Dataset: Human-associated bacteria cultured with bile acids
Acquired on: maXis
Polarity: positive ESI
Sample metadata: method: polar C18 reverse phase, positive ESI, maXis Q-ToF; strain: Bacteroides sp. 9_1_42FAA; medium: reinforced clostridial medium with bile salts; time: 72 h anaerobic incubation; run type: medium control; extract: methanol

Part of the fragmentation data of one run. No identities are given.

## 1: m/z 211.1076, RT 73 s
84.0805  139, 84.9585  109, 86.0593  561, 86.0966  70, 98.0599  600, 99.0642  67, 103.0538  92, 107.0519  57, 110.0693  119, 114.0540  777
115.0574  69, 120.0809  170, 131.0462  51, 138.1262  66, 139.9999  59, 156.0773  62, 169.0972  55, 211.1099  999

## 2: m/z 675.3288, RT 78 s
136.0637  55, 152.0577  53, 187.0795  42, 229.1247  78, 241.1272  110, 243.1330  59, 244.1254  42, 245.0727  54, 269.1292  99, 310.1302  94
500.2832  93, 546.2829  119, 547.2989  102, 620.3085  45, 657.3043  55, 658.3070  194, 659.2852  54, 675.3340  999

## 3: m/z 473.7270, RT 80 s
86.0588  213, 86.0951  647, 129.1017  416, 143.1185  763, 157.1318  291, 177.0883  336, 183.1485  434, 186.1231  484, 213.1612  275, 244.0918  329
262.1016  343, 299.1699  261, 342.6501  207, 379.6680  286, 386.2178  207, 388.6726  999, 442.1525  207, 469.2062  223

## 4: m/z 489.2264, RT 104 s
84.0429  256, 102.0524  244, 127.0828  239, 129.1017  547, 147.0753  231, 147.1129  206, 185.0934  353, 199.1062  219, 203.1018  999, 213.0863  237
231.0980  308, 245.0798  495, 245.1133  252, 262.1400  363, 340.1487  202, 373.1709  244, 390.1985  512, 487.2668  252

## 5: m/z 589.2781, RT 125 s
185.0542  124, 187.1070  637, 188.1085  87, 198.0885  140, 202.0804  326, 216.0993  106, 257.1243  92, 259.1046  119, 268.0991  146, 275.1346  101
285.1190  999, 286.1089  196, 286.1789  139, 303.1276  391, 356.1911  154, 384.1890  287, 385.1890  74, 402.2007  139

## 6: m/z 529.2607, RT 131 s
84.0791  307, 110.0715  200, 127.0877  200, 129.1023  582, 143.1155  214, 159.0749  214, 167.0949  195, 187.1066  999, 191.0678  184, 198.1156  233
203.1028  285, 204.1067  184, 216.0984  214, 226.1161  280, 235.1648  206, 236.1011  247, 244.1254  461, 268.1314  294

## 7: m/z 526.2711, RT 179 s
120.0821  132, 155.0810  231, 183.1511  91, 212.1030  102, 216.1225  90, 217.1324  278, 229.1551  999, 245.1280  267, 284.1379  91, 313.1521  158
315.1674  106, 343.1656  235, 353.1486  98, 371.1568  193, 399.1986  325, 425.2077  164, 425.7044  99, 508.2494  113

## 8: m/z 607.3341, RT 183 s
86.0960  61, 136.0773  143, 183.1483  129, 185.1631  87, 213.0867  180, 213.1592  124, 217.1330  94, 230.1142  999, 231.1164  135, 233.1259  68
245.1295  148, 252.1367  104, 261.1236  48, 337.2240  347, 365.2205  201, 399.2041  105, 562.2722  48, 594.3235  93

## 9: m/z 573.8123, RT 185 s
86.0955  30, 98.0596  32, 120.0803  29, 171.1491  411, 172.1514  52, 195.1116  37, 199.1433  118, 217.1370  51, 245.1269  24, 366.1694  23
425.2094  51, 426.2187  278, 426.7191  185, 427.2215  35, 474.7428  999, 475.2452  617, 475.7445  186, 476.2491  24

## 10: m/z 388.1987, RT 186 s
120.0822  153, 171.1497  999, 197.1304  181, 297.1428  250, 300.1040  166, 310.0695  160, 318.1155  298, 320.1454  316, 342.1802  162, 346.1729  240
346.6745  183, 360.6733  141, 361.6615  572, 368.6726  968, 369.1678  401, 369.6804  289, 384.6646  181, 386.1867  216

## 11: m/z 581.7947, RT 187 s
86.0969  131, 136.0777  81, 171.1478  270, 172.1490  126, 183.1501  82, 199.1443  75, 396.2119  111, 433.1921  193, 467.7470  123, 468.2499  87
482.7214  116, 483.2280  183, 483.7299  76, 523.7423  250, 524.2612  91, 532.2594  710, 532.7565  373, 581.7944  999

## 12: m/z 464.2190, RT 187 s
86.0933  62, 136.0766  139, 310.1558  43, 336.1399  63, 337.6569  35, 358.1396  148, 359.1504  133, 399.1677  37, 399.6693  37, 406.7175  35
407.6777  999, 408.1791  378, 408.6786  190, 408.7762  38, 409.6769  68, 441.7160  47, 447.7795  39, 464.2169  246

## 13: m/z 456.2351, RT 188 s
86.0947  88, 132.0989  39, 136.0747  999, 137.0786  123, 155.0793  53, 199.1074  41, 201.1226  55, 219.1518  47, 229.1548  188, 235.1442  370
236.1438  51, 263.1401  107, 292.1286  213, 325.6783  58, 339.1365  42, 383.2288  50, 393.1729  43, 439.1938  93

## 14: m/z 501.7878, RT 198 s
86.0969  160, 127.0842  145, 136.0740  209, 155.0806  140, 185.1665  646, 186.1686  112, 213.1606  459, 217.1325  277, 218.1344  104, 229.1541  999
233.1288  111, 245.1283  213, 252.1390  95, 261.1237  216, 286.1767  238, 383.2278  634, 399.2057  161, 400.2125  106

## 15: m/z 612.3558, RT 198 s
86.0972  352, 118.0871  208, 120.0798  197, 126.0568  133, 129.1044  157, 171.1486  341, 199.1072  503, 199.1440  999, 227.0993  385, 229.1156  146
230.1083  136, 245.1151  173, 342.1796  142, 344.1849  824, 345.1815  297, 427.2739  230, 455.2682  273, 583.3245  819

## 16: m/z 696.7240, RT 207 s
155.1152  515, 173.1306  217, 200.1371  295, 226.1163  187, 245.1129  999, 292.1605  245, 299.1923  180, 308.2013  155, 340.1755  165, 358.2163  182
360.1921  155, 426.2215  250, 455.2670  305, 472.2946  162, 583.3322  232, 584.3279  195, 627.9854  215, 687.3585  180

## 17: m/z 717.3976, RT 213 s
110.0714  248, 144.0672  143, 230.0882  130, 245.1123  999, 342.1708  132, 372.2724  132, 381.2114  325, 409.2119  204, 436.2043  143, 508.2797  204
526.3026  137, 537.5079  132, 564.3590  151, 583.3289  140, 594.7926  209, 623.0557  190, 625.3299  135, 700.9570  137

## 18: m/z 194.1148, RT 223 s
92.0530  94, 93.0568  77, 98.0610  191, 107.0485  855, 108.0507  184, 109.0561  81, 121.0905  99, 125.0047  50, 133.0764  96, 134.9403  88
135.0432  999, 136.0428  134, 137.0480  112, 149.0136  66, 153.0659  88, 154.0763  118, 162.9134  99, 171.0168  83

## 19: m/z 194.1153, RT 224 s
81.0299  55, 95.0449  57, 102.9493  77, 107.0489  283, 108.0524  165, 109.0533  69, 121.0413  41, 123.1155  70, 127.0042  77, 134.9197  45
135.0437  999, 136.0504  208, 136.9298  48, 140.1057  79, 160.9097  74, 171.0164  74, 176.0715  74

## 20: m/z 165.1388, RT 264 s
80.9457  50, 84.9593  999, 91.0536  46, 92.0280  42, 96.0292  45, 97.0826  40, 97.9896  77, 102.9699  114, 104.0113  65, 106.9853  43
120.0794  188, 123.0461  54, 124.0138  56, 124.0850  96, 127.0896  54, 136.1068  51, 138.0209  89, 142.0191  106

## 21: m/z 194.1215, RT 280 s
77.0363  76, 84.9615  102, 107.0478  762, 110.0438  120, 118.9202  76, 121.1008  111, 128.9346  94, 131.0012  81, 134.9943  65, 135.0429  999
136.0459  74, 136.9285  70, 137.0474  74, 151.0273  72, 170.9718  76

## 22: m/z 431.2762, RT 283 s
90.9783  99, 160.9290  79, 189.0168  64, 222.9305  71, 244.1023  53, 314.9622  83, 364.9826  67, 372.8635  64, 413.2510  42, 417.2349  62
420.4198  62, 421.2172  78, 429.2591  139, 431.2787  999

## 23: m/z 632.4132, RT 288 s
159.1166  25, 245.1540  23, 337.2574  42, 355.2637  999, 356.2670  209, 357.2698  50, 373.2750  242, 374.2757  49, 419.2543  24, 429.2303  26
431.2750  140, 432.2784  39, 447.2422  166, 448.2495  58, 465.2497  217, 466.2575  56, 467.2615  22, 483.2636  48

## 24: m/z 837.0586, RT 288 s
355.2627  35, 373.2744  51, 374.2775  12, 426.3206  19, 431.2769  999, 432.2809  222, 433.2838  29, 449.2873  61, 450.2894  15

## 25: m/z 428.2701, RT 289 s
145.1003  22, 159.1178  21, 199.1490  35, 213.1656  28, 227.1421  29, 227.1793  25, 241.1966  28, 245.1521  40, 319.2415  20, 337.2539  49
338.2553  23, 355.2631  999, 356.2665  258, 357.2709  35, 373.2718  71, 374.2790  22, 393.2121  23, 411.2214  52

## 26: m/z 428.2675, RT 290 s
107.0855  22, 145.0998  43, 147.1163  41, 159.1178  30, 199.1481  40, 213.1651  38, 227.1777  44, 245.1538  41, 247.1702  26, 254.2040  21
259.1695  19, 337.2550  44, 355.2630  999, 356.2678  294, 357.2703  41, 373.2741  51, 393.2085  31, 411.2237  70

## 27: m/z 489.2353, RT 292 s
80.9464  191, 134.1082  144, 175.1473  133, 355.2615  142, 411.2155  139, 429.2266  179, 430.2450  116, 431.2769  676, 432.2872  276, 433.2342  204
435.2590  155, 438.7311  125, 447.2373  894, 453.2616  448, 454.2674  391, 465.2527  999, 467.2533  139, 483.2680  304

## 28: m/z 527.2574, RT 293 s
152.1145  95, 191.1082  91, 355.2595  106, 364.1940  112, 413.7105  110, 414.4881  119, 429.2414  252, 431.1776  91, 431.2752  999, 432.2796  462
438.2352  119, 447.2399  298, 448.2489  168, 451.2590  95, 456.7447  117, 465.2481  481, 483.2635  233, 525.3084  93

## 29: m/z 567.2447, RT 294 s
214.1642  99, 294.8779  109, 318.1772  90, 324.1936  99, 431.2797  324, 432.2740  90, 447.7444  92, 448.2578  104, 453.2566  999, 454.2549  185
465.2739  118, 472.2157  88, 478.1786  90, 493.2473  104, 505.2016  232, 521.1661  147, 521.2430  268, 564.3832  88

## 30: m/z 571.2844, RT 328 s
128.9534  103, 164.9139  105, 210.9734  175, 215.1269  110, 309.0992  105, 318.8478  88, 362.8465  100, 383.1855  110, 390.0214  90, 427.7850  85
429.0457  88, 435.2482  103, 437.1947  999, 438.1934  220, 454.8260  93, 459.2188  125, 472.2580  95, 522.9421  128

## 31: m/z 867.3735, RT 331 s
150.0221  96, 158.9608  305, 302.9038  109, 372.9648  100, 378.2318  91, 438.1944  107, 450.8728  104, 453.1665  999, 454.1818  187, 455.1795  104
456.8599  100, 599.2318  94, 603.8781  96, 607.8152  96, 730.2265  91, 730.4261  135, 772.2383  104, 840.1725  124

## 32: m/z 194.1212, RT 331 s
80.9929  76, 82.0351  76, 95.0501  94, 105.0569  128, 107.0476  631, 135.0425  999, 136.0461  45, 150.9353  66, 153.1216  57, 164.0433  51
169.1317  70

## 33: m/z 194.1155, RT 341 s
83.0478  76, 91.0548  89, 105.0727  110, 107.0480  381, 115.0529  82, 124.0878  78, 128.0038  65, 135.0446  999, 135.1231  44, 136.0480  225
139.0061  80, 151.0503  67, 159.0283  46, 162.9140  72, 178.0389  93, 179.0086  101, 194.1173  238

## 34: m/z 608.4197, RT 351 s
109.0994  31, 149.1309  47, 161.1323  23, 175.1555  26, 216.1819  27, 221.1533  49, 339.2650  23, 357.2787  999, 358.2827  305, 359.2846  26
403.2681  23, 403.7729  33, 412.2755  46, 431.2502  146, 449.2559  224, 450.2574  62, 467.2677  122, 468.2753  34

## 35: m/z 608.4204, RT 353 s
147.1206  30, 195.1377  45, 215.1769  29, 221.1522  35, 247.1692  45, 275.1999  33, 339.2653  67, 357.2794  999, 358.2822  261, 359.2845  49
403.2659  41, 412.2771  31, 421.2806  28, 431.2470  144, 449.2563  297, 450.2612  132, 451.2661  32, 467.2670  150

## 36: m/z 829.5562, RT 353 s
176.1576  17, 415.2840  110, 416.2874  27, 433.2932  31, 437.1938  404, 437.2632  999, 438.1934  95, 438.2647  299, 439.1989  21, 439.2688  24
441.2659  17, 455.2743  29, 456.2719  22, 635.3846  16, 757.5175  13, 758.5359  17, 825.5488  18, 829.5610  38

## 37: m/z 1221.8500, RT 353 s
437.2639  503, 438.2676  131, 439.2690  26, 823.5416  52, 824.5453  151, 825.5510  163, 826.5513  37, 827.5357  40, 829.4372  11, 829.5577  999
830.5599  527, 831.5605  127, 832.5730  17

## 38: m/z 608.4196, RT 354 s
121.1016  41, 215.1782  26, 243.2129  32, 247.1715  27, 275.2003  36, 321.2594  30, 339.2641  35, 357.2792  999, 358.2830  281, 403.2697  31
403.7733  26, 412.2747  49, 413.2314  31, 431.2440  112, 449.2592  209, 450.2601  112, 467.2695  100, 468.2737  41

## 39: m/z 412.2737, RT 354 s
81.0683  52, 135.1184  136, 147.1173  117, 149.1294  62, 181.1229  82, 189.1639  51, 201.1652  119, 221.1580  67, 243.2154  54, 247.1687  54
261.1880  116, 275.2001  109, 321.2574  57, 339.2708  78, 357.2776  999, 358.2844  275, 395.2263  214, 396.2251  51

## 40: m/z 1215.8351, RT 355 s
431.2563  40, 437.2642  220, 438.2653  36, 627.3970  10, 823.5409  999, 824.5417  519, 825.5428  109, 826.5427  28, 827.5382  24, 829.5562  380
830.5574  96

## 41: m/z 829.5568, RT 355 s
184.0721  20, 357.2776  17, 415.2830  76, 416.2886  28, 432.2549  18, 433.2938  22, 437.1945  208, 437.2641  999, 438.1994  33, 438.2654  293
439.2723  38, 453.2522  15, 455.2785  25, 478.2837  13, 627.3735  18, 627.4077  14, 825.5471  38, 829.5601  114

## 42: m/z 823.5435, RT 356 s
288.9200  47, 358.2811  47, 359.2338  77, 415.2747  213, 416.2922  146, 427.0294  58, 431.2434  225, 432.2458  108, 437.2651  895, 447.2501  61
449.2608  486, 450.2568  104, 467.2716  220, 618.3896  71, 627.3849  151, 627.9012  166, 659.0228  53, 823.5417  999

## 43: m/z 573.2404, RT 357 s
176.8960  51, 184.0247  71, 238.1718  55, 248.1738  61, 304.9147  53, 309.0565  61, 415.2849  59, 437.1205  55, 437.2115  66, 437.2618  999
438.2368  108, 438.2706  479, 451.3184  59, 505.2536  146, 524.7277  64, 526.6056  56, 536.2068  59, 540.2556  53

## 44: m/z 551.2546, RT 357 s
90.9750  74, 136.0777  57, 156.0850  75, 183.1545  57, 215.1814  77, 274.9722  67, 354.8515  59, 415.2646  67, 437.2654  999, 438.2678  466
439.1336  59, 439.2675  165, 450.2544  59, 459.2562  60, 489.2086  74, 491.1912  88, 498.2910  57, 505.2607  209

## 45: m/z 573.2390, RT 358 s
109.0694  89, 140.9729  82, 142.0887  94, 175.0301  112, 236.9201  89, 293.0996  127, 309.1775  89, 328.8585  84, 357.2892  127, 366.8870  82
431.2513  92, 437.2650  999, 438.2669  604, 455.2744  110, 489.2036  94, 505.2596  235, 529.2190  87, 531.1962  127

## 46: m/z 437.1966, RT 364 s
121.1043  92, 163.1105  120, 169.0385  95, 182.9270  70, 232.9050  152, 234.9259  122, 249.1905  82, 258.9061  130, 258.9567  97, 276.8559  60
293.2140  125, 325.1648  82, 326.1538  80, 328.9676  115, 381.1384  92, 434.1913  100, 435.1833  75, 437.1918  999

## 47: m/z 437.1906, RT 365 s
80.9475  84, 91.0537  112, 128.9590  133, 129.9532  94, 158.9650  102, 159.0842  99, 173.1313  76, 217.0329  84, 232.9091  89, 236.9252  73
252.8656  105, 336.1387  131, 345.8716  86, 357.2821  84, 377.2443  92, 382.1892  86, 432.2546  115, 437.1918  999

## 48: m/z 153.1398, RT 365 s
79.0546  81, 97.0753  46, 137.0998  102, 153.1400  999

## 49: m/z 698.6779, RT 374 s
158.9691  306, 189.0916  102, 200.9585  99, 226.9518  580, 268.9785  105, 289.1783  132, 294.9317  132, 304.8430  140, 304.9113  169, 336.9363  105
360.3277  999, 360.9249  97, 361.3292  180, 378.8479  102, 422.8938  107, 436.8820  94, 476.8777  137, 607.0261  102

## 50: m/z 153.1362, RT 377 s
84.0682  111, 98.0812  115, 110.0704  118, 123.0930  71, 125.1061  178, 138.0825  95, 139.9852  55, 153.1374  999

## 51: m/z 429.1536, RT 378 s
90.9758  999, 158.9622  338, 179.0621  67, 191.1748  74, 227.1241  117, 283.2565  70, 288.1552  50, 295.0895  90, 310.6662  45, 311.3015  137
311.7290  54, 312.3037  95, 339.0124  99, 356.1090  70, 361.3190  110, 375.2262  119, 402.4161  126

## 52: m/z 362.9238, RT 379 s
90.9761  999, 133.1011  66, 158.9637  403, 159.9671  62, 161.0126  64, 179.0567  62, 307.1248  104, 318.3041  55, 361.1557  64

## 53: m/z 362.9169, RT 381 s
90.9773  999, 115.0023  84, 158.9553  105, 278.9128  63, 305.1104  112, 314.1805  86, 361.2328  60

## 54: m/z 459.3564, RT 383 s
120.9865  70, 123.1192  77, 164.9354  52, 165.1645  82, 168.9720  80, 184.8823  120, 194.9356  106, 217.0691  94, 252.8749  70, 275.1241  82
312.2941  113, 408.3147  87, 414.1629  70, 457.2794  82, 459.3533  999

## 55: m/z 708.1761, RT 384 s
90.9757  142, 128.9588  174, 132.9642  162, 140.9575  182, 184.8877  146, 212.9309  146, 226.9542  295, 246.0271  186, 304.9047  146, 336.9274  222
368.8703  222, 370.1148  239, 377.2415  162, 437.1953  490, 438.2049  142, 652.5332  206, 706.5250  696, 708.1710  999

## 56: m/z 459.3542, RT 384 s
90.9758  91, 93.0665  100, 140.9519  104, 186.9901  100, 198.9367  79, 201.9602  91, 226.9559  116, 245.1216  116, 249.1076  72, 252.8736  79
256.2315  79, 271.1105  116, 287.0283  91, 325.1248  84, 337.1551  75, 358.1998  91, 457.3173  106, 459.3601  999

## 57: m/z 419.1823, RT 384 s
83.0678  111, 90.9750  111, 146.9817  144, 183.0589  92, 203.1808  114, 216.9224  76, 247.2047  65, 283.2675  106, 319.2614  87, 327.2218  133
417.2616  97, 419.1865  999

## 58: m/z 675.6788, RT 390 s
111.1189  149, 145.0185  89, 184.1745  81, 184.8894  79, 200.9502  999, 226.9518  177, 296.2923  73, 303.2968  118, 303.3232  143, 322.3282  91
336.9283  174, 338.3356  147, 378.9153  73, 472.9021  75, 490.7118  75, 493.9973  77, 642.3977  143, 673.5618  75

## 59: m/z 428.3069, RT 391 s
86.0709  65, 90.9758  999, 95.0876  62, 120.9377  81, 151.1445  98, 158.9639  260, 184.8905  76, 188.9220  93, 226.9541  280, 287.0516  122
324.3259  349, 367.0858  81, 381.3958  120, 397.4495  67, 428.3125  57

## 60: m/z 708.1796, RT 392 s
158.9636  174, 174.9501  118, 200.9523  118, 226.9518  164, 230.9607  104, 232.9095  289, 268.9261  160, 297.0713  132, 310.9274  139, 369.1434  139
378.9101  132, 390.0176  111, 419.2883  115, 436.9837  122, 438.1461  139, 556.8318  111, 696.6880  136, 708.1707  999
